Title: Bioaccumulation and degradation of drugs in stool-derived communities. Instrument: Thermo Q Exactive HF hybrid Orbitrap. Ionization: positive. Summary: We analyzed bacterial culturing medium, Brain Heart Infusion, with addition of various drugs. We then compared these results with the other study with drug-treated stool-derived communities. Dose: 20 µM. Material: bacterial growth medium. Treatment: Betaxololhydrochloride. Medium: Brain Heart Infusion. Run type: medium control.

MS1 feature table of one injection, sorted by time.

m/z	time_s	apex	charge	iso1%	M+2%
130.0864	91	2.6e6	-	-	-
178.0976	91	1.4e6	1	14	-
198.0875	91	6.7e5	-	-	-
89.0601	91	5.7e5	-	-	-
565.5668	91	3.5e5	-	-	-
127.0392	91	1.1e6	-	-	-
105.0702	91	2.9e6	-	-	-
154.0864	91	2.7e6	1	9	-
290.1534	91	1.5e6	-	-	-
183.0766	91	5.5e5	-	-	-
130.0864	92	3.5e6	-	-	-
267.1454	92	2.5e6	1	14	-
118.1229	92	1.6e6	1	8	-
181.0972	92	1.3e6	-	-	-
181.0608	92	1.2e6	-	-	-
142.1228	92	1.1e6	-	-	-
229.1225	92	8.7e5	-	-	-
218.0847	92	7.8e5	-	-	-
150.0915	92	7.2e5	-	-	-
287.1637	92	6.8e5	-	-	-
428.1522	92	3.5e5	-	-	-
104.1073	92	3.5e6	-	-	-
558.2927	92	3.5e5	-	-	-
61.2732	92	3.4e5	-	-	-
94.0655	93	2.3e6	-	-	-
426.1907	93	7.4e5	-	-	-
134.0966	93	4.1e5	-	-	-
154.0500	93	3.8e5	-	-	-
154.0976	94	1.7e6	1	7	-
230.0482	94	1.2e6	1	10	-
332.2004	94	9.4e5	-	-	-
366.1850	94	8.8e5	1	20	-
138.0915	94	8.5e5	-	-	-
130.1228	94	8.2e5	-	-	-
164.1363	94	7.7e5	-	-	-
71.0861	94	4.6e5	-	-	-
316.1500	94	4.1e5	-	-	-
269.1609	94	3.5e5	-	-	-
191.0486	94	3.1e6	-	-	-
121.0763	94	1.9e6	-	-	-
145.0761	94	1.7e6	-	-	-
98.0968	94	1.5e6	-	-	-
101.1077	94	1.2e6	-	-	-
228.1344	94	6.7e5	-	-	-
305.1530	94	5.0e5	-	-	-
273.1236	94	4.5e5	-	-	-
323.1240	94	4.0e5	-	-	-
235.1078	94	3.7e5	-	-	-
271.1768	94	3.6e5	-	-	-
202.1439	94	3.4e5	-	-	-
86.0969	95	3.1e6	-	-	-
237.1599	95	1.8e6	1	19	-
144.1020	95	9.2e5	-	-	-
225.1235	95	8.6e5	-	-	-
224.9958	95	5.0e5	-	-	-
94.0655	95	4.5e6	1	7	-
319.1185	95	4.1e6	1	11	-
310.1762	95	3.3e5	-	-	-
136.0544	96	1.5e6	-	-	-
380.1500	96	1.2e6	-	-	-
259.1442	96	6.7e5	-	-	-
361.1733	96	5.2e5	-	-	-
192.1496	96	4.0e5	-	-	-
138.1027	96	3.5e5	-	-	-
211.1078	96	1.9e6	1	16	-
230.1401	96	5.3e5	-	-	-
148.0969	96	3.2e6	-	-	-
141.1023	97	2.7e6	1	11	-
140.0819	97	2.4e6	1	6	-
463.2415	97	2.0e6	1	26	-
257.1284	97	9.5e5	-	-	-
417.0956	97	8.1e5	-	-	-
248.1128	97	6.3e5	-	-	-
215.9955	97	5.3e5	-	-	-
188.1646	97	5.2e5	-	-	-
345.2135	97	5.0e5	-	-	-
204.0868	97	4.9e5	-	-	-
185.0922	97	4.8e5	-	-	-
195.1493	97	1.7e6	1	13	-
570.3137	97	1.4e6	1	26	-
209.1285	97	1.1e6	-	-	-
119.0354	97	9.2e5	-	-	-
232.1446	97	9.0e5	1	20	-
374.1744	97	8.8e5	-	-	-
439.2555	97	7.9e5	-	-	-
136.5075	97	6.4e5	-	-	-
288.1917	97	6.2e5	-	-	-
158.1540	97	6.0e5	-	-	-
181.9883	97	5.8e5	-	-	-
250.1287	97	5.5e5	-	-	-
116.1072	97	5.4e5	-	-	-
135.6181	97	5.1e5	-	-	-
373.2448	97	4.9e5	-	-	-
236.1646	97	4.9e5	-	-	-
331.2242	97	3.5e5	-	-	-
432.1081	97	3.5e5	-	-	-
244.1310	97	3.3e5	-	-	-
81.0175	98	1.6e6	-	-	-
315.1452	98	1.4e6	-	-	-
338.0799	98	1.2e6	1	21	-
277.0132	98	1.2e6	-	-	-
343.0588	98	9.1e5	-	-	-
623.3400	98	8.0e5	-	-	-
155.1179	98	7.5e5	-	-	-
271.1659	98	7.4e5	-	-	-
538.3239	98	4.5e5	-	-	-
536.3082	98	4.5e5	-	-	-
199.1442	98	4.2e5	-	-	-
315.1705	98	4.0e5	-	-	-
379.1065	98	3.9e5	-	-	-
449.2760	98	3.9e5	-	-	-
350.1694	98	3.6e5	-	-	-
645.3220	98	3.3e5	-	-	-
284.1606	98	9.1e5	-	-	-
539.1802	98	7.7e5	-	-	-
364.2231	98	6.8e5	-	-	-
384.0855	98	6.3e5	-	-	-
60.7828	98	6.1e5	-	-	-
287.0697	98	5.1e5	-	-	-
60.7838	98	4.5e5	-	-	-
117.0661	98	4.4e5	-	-	-
592.2952	98	3.8e5	-	-	-
383.1675	98	3.6e5	-	-	-
166.0725	98	3.4e5	-	-	-
195.1130	98	1.8e6	1	12	-
227.1502	98	1.3e6	-	-	-
507.2431	98	1.2e6	1	33	-
360.2132	98	7.5e5	-	-	-
376.1868	98	6.6e5	-	-	-
275.1603	98	6.6e5	-	-	-
103.0546	98	5.0e5	-	-	-
176.1071	98	4.1e5	-	-	-
330.1664	98	3.8e5	-	-	-
222.1126	99	4.4e6	1	13	-
354.1345	99	3.0e6	1	14	-
165.1024	99	1.6e6	-	-	-
428.2144	99	1.1e6	1	18	-
235.9867	99	8.3e5	-	-	-
265.1175	99	6.1e5	-	-	-
457.2659	99	5.2e5	-	-	-
302.1711	99	4.1e5	-	-	-
195.1229	99	3.9e5	-	-	-
97.0764	99	2.9e6	-	-	-
229.1183	99	2.1e6	1	11	-
136.0914	99	1.8e6	-	-	-
212.1282	99	1.1e6	-	-	-
340.1690	99	8.0e5	-	-	-
285.1441	99	7.2e5	-	-	-
267.1704	99	7.0e5	-	-	-
158.0925	99	7.0e5	-	-	-
146.0965	99	4.2e5	-	-	-
220.0833	100	1.2e6	-	-	-
113.1076	100	9.1e5	-	-	-
171.1128	100	8.3e5	-	-	-
179.1179	100	7.8e5	-	-	-
84.0812	100	3.5e6	-	-	-
169.0609	100	2.1e6	-	-	-
258.1351	100	1.2e6	-	-	-
115.0868	100	7.8e5	-	-	-
221.0756	100	7.2e5	-	-	-
281.0332	100	6.3e5	-	-	-
541.1231	100	5.7e5	-	-	-
211.0900	100	3.6e5	-	-	-
379.1726	100	3.0e6	1	12	-
241.0618	100	1.1e6	-	-	-
99.0556	100	5.4e5	-	-	-
147.1129	100	3.4e5	-	-	-
159.0278	101	4.5e6	1	6	-
273.0844	101	4.4e6	1	12	-
155.0816	101	2.4e6	1	7	-
113.0348	101	1.9e6	-	-	-
345.0019	101	1.1e6	-	-	-
175.0018	101	9.9e5	-	-	-
211.1441	101	9.2e5	-	-	-
264.1377	101	8.7e5	-	-	-
227.1391	101	6.8e5	-	-	-
340.0228	101	5.8e5	-	-	-
216.1019	101	5.1e5	-	-	-
253.1549	101	4.7e5	-	-	-
189.1135	101	4.7e5	-	-	-
130.1592	101	4.6e5	-	-	-
322.1261	101	4.2e5	-	-	-
192.1595	101	4.2e5	-	-	-
377.1005	101	4.0e5	-	-	-
415.1978	101	3.9e5	-	-	-
194.0813	101	3.9e5	-	-	-
111.0556	101	3.5e6	-	-	-
102.1029	101	2.5e6	-	-	-
295.0665	101	1.3e6	-	-	-
236.9706	101	1.3e6	-	-	-
128.0820	101	1.1e6	-	-	-
217.1184	101	9.7e5	-	-	-
245.0769	101	9.6e5	-	-	-
225.1598	101	8.6e5	-	-	-
170.0925	101	7.9e5	-	-	-
119.0163	101	4.3e5	-	-	-
543.0658	101	4.1e5	-	-	-
355.1184	101	3.9e5	-	-	-
386.0280	101	3.7e5	-	-	-
120.0558	102	2.4e6	-	-	-
182.1038	102	1.5e6	-	-	-
210.1349	102	4.4e5	-	-	-
260.1856	102	4.0e5	-	-	-
138.0429	102	2.6e6	-	-	-
284.1395	102	1.7e6	-	-	-
118.1229	102	1.7e6	-	-	-
213.1234	102	1.3e6	-	-	-
137.0521	102	1.2e6	-	-	-
486.1765	102	8.9e5	-	-	-
277.9972	102	7.4e5	-	-	-
566.0926	102	7.2e5	-	-	-
274.2742	102	7.1e5	-	-	-
297.1456	102	6.2e5	-	-	-
221.1284	102	5.9e5	-	-	-
282.1547	102	5.8e5	-	-	-
346.1874	102	5.6e5	-	-	-
213.1346	102	5.2e5	-	-	-
161.1075	102	5.1e5	-	-	-
192.1020	102	3.8e5	-	-	-
451.1607	102	3.4e5	-	-	-
146.0713	102	3.4e6	1	10	-
278.1136	102	2.9e6	1	13	-
254.1234	102	2.2e6	-	-	-
144.0808	102	1.9e6	-	-	-
259.0791	102	8.5e5	-	-	-
302.1137	102	8.0e5	-	-	-
137.0177	102	7.6e5	-	-	-
163.0602	102	6.2e5	-	-	-
237.0968	102	6.2e5	-	-	-
137.0378	102	5.6e5	-	-	-
222.0850	102	4.4e5	-	-	-
152.0706	102	4.1e5	-	-	-
324.2281	102	3.8e5	-	-	-
101.0343	102	3.5e5	-	-	-
67.0264	103	3.7e6	-	-	-
95.0605	103	3.6e6	-	-	-
368.0290	103	2.9e6	-	-	-
100.1124	103	1.8e6	-	-	-
458.0619	103	1.0e6	-	-	-
271.1122	103	6.4e5	-	-	-
163.0866	103	6.0e5	-	-	-
67.2761	103	5.9e5	-	-	-
185.1285	103	4.7e5	-	-	-
230.1289	103	4.5e5	-	-	-
133.0610	103	4.1e5	-	-	-
178.0729	103	3.8e5	-	-	-
283.2016	103	3.3e5	-	-	-
589.1200	103	1.1e6	-	-	-
467.1999	103	9.6e5	-	-	-
332.1386	103	6.0e5	-	-	-
521.1196	103	4.3e5	-	-	-
178.0864	103	3.5e5	-	-	-
215.0932	104	4.1e6	-	-	-
313.1619	104	1.1e6	-	-	-
350.1559	104	8.6e5	-	-	-
144.1132	104	6.5e5	-	-	-
269.3380	104	5.4e5	-	-	-
270.1096	104	4.4e6	-	-	-
116.1436	104	2.3e6	-	-	-
202.1227	104	7.7e5	-	-	-
146.0925	104	3.3e5	-	-	-
83.0608	104	4.2e6	1	9	-
128.1072	104	3.2e6	-	-	-
160.1081	104	2.4e6	-	-	-
363.0499	104	2.2e6	-	-	-
268.1846	104	1.8e6	-	-	-
268.1261	104	1.4e6	-	-	-
158.0271	104	1.3e6	-	-	-
136.0757	104	1.2e6	-	-	-
195.1607	104	1.2e6	-	-	-
269.1864	104	1.0e6	-	-	-
229.0972	104	1.0e6	-	-	-
154.9903	104	9.7e5	-	-	-
213.0870	104	9.2e5	-	-	-
113.7242	104	8.7e5	-	-	-
193.0643	104	5.8e5	-	-	-
67.2771	104	5.2e5	-	-	-
235.1440	104	4.5e5	-	-	-
119.0687	104	4.3e5	-	-	-
522.1033	105	2.0e6	1	22	-
113.7260	105	1.2e6	-	-	-
201.0871	105	1.2e6	-	-	-
245.1285	105	1.0e6	-	-	-
186.1238	105	9.7e5	-	-	-
141.0006	105	9.5e5	-	-	-
296.0329	105	9.5e5	-	-	-
301.1548	105	5.1e5	-	-	-
440.1086	105	1.1e6	-	-	-
255.0175	105	1.0e6	-	-	-
254.1751	105	8.2e5	-	-	-
100.0873	105	6.0e5	-	-	-
635.1621	105	5.7e5	-	-	-
481.1242	105	5.5e5	-	-	-
230.1443	106	3.5e6	-	-	-
327.0500	106	7.0e5	-	-	-
89.1158	106	6.2e5	-	-	-
156.1384	106	5.3e5	-	-	-
435.0826	106	1.9e6	-	-	-
104.0706	106	1.2e6	-	-	-
136.0482	106	1.1e6	-	-	-
89.5072	106	7.1e5	-	-	-
213.9910	106	7.0e5	-	-	-
70.0656	106	6.4e5	-	-	-
150.0584	106	5.3e5	-	-	-
261.1447	106	8.5e5	-	-	-
133.1054	107	8.1e5	-	-	-
98.5124	107	2.8e6	-	-	-
292.1293	107	1.0e6	-	-	-
148.1140	107	6.7e5	-	-	-
89.0424	107	3.9e6	-	-	-
104.1000	107	3.4e6	-	-	-
106.0688	107	2.7e6	-	-	-
104.0979	107	1.9e6	-	-	-
127.0868	107	9.2e5	-	-	-
102.0916	108	4.4e6	-	-	-
104.4053	108	3.2e6	-	-	-
103.8104	108	3.0e6	-	-	-
170.1289	108	6.6e5	-	-	-
168.1214	108	4.9e5	-	-	-
312.1918	108	2.3e6	-	-	-
216.0856	108	1.9e6	-	-	-
60.0814	108	1.9e6	-	-	-
247.1192	108	9.2e5	-	-	-
427.2553	108	5.1e5	-	-	-
112.0870	109	9.6e5	-	-	-
97.9691	109	9.5e5	-	-	-
164.0568	109	7.5e5	-	-	-
224.0115	109	4.5e5	-	-	-
207.2068	109	4.0e6	-	-	-
81.0340	109	3.3e6	-	-	-
328.9157	109	7.6e5	-	-	-
175.1191	109	6.3e5	-	-	-
114.1671	109	8.0e5	-	-	-
273.1445	109	7.1e5	-	-	-
287.8890	109	6.6e5	-	-	-
104.4074	110	1.1e6	-	-	-
103.8084	110	9.6e5	-	-	-
289.0119	110	5.7e5	-	-	-
72.0813	110	4.3e6	-	-	-
251.1754	110	1.5e6	-	-	-
181.9882	110	7.3e5	-	-	-
330.0382	110	7.0e5	-	-	-
156.1021	111	1.3e6	-	-	-
239.1388	111	6.1e5	-	-	-
85.0764	111	4.3e6	-	-	-
186.0761	111	2.8e6	-	-	-
180.1019	111	2.1e6	-	-	-
285.1598	111	1.5e6	-	-	-
485.3085	111	9.5e5	-	-	-
275.1391	111	6.4e5	-	-	-
179.1179	111	5.6e5	-	-	-
510.2925	111	5.3e5	-	-	-
206.1024	111	4.9e5	-	-	-
118.1228	111	4.6e5	-	-	-
317.1860	111	3.9e5	-	-	-
156.0768	112	4.5e6	-	-	-
153.1023	112	4.2e6	-	-	-
747.3714	112	2.8e6	1	43	-
104.0898	112	2.6e6	-	-	-
208.1808	112	1.4e6	-	-	-
390.1759	112	1.0e6	-	-	-
125.0905	112	9.5e5	-	-	-
272.1280	112	9.1e5	-	-	-
311.1060	112	6.5e5	-	-	-
124.0758	112	6.4e5	-	-	-
313.2121	112	5.4e5	-	-	-
609.3604	112	5.2e5	-	-	-
217.0642	112	5.2e5	-	-	-
146.9804	112	5.1e5	-	-	-
158.1541	112	4.7e5	-	-	-
212.1030	112	4.5e5	-	-	-
248.1127	112	4.1e5	-	-	-
254.1863	112	3.8e5	-	-	-
95.0607	112	3.6e5	-	-	-
331.1502	112	3.4e5	-	-	-
230.1024	112	4.3e6	1	13	-
90.0553	112	3.0e6	-	-	-
158.0925	112	1.7e6	-	-	-
114.0914	112	1.2e6	-	-	-
487.2767	112	7.1e5	-	-	-
170.0924	112	5.5e5	-	-	-
267.1707	112	3.7e5	-	-	-
299.1754	112	3.6e5	-	-	-
197.1285	112	3.3e6	1	15	-
329.1822	112	3.5e5	-	-	-
151.0754	113	2.4e6	1	7	-
168.1019	113	1.7e6	-	-	-
182.0812	113	1.2e6	-	-	-
104.1277	113	7.9e5	-	-	-
469.2658	113	6.6e5	-	-	-
307.1441	113	4.8e5	-	-	-
198.1124	113	4.7e5	-	-	-
244.2019	113	4.4e5	-	-	-
604.2676	113	4.3e5	-	-	-
272.1606	113	4.0e5	-	-	-
181.0972	113	3.6e5	-	-	-
341.1904	113	1.2e6	-	-	-
126.0551	113	8.1e5	-	-	-
220.1081	113	7.1e5	-	-	-
80.0250	113	4.6e5	-	-	-
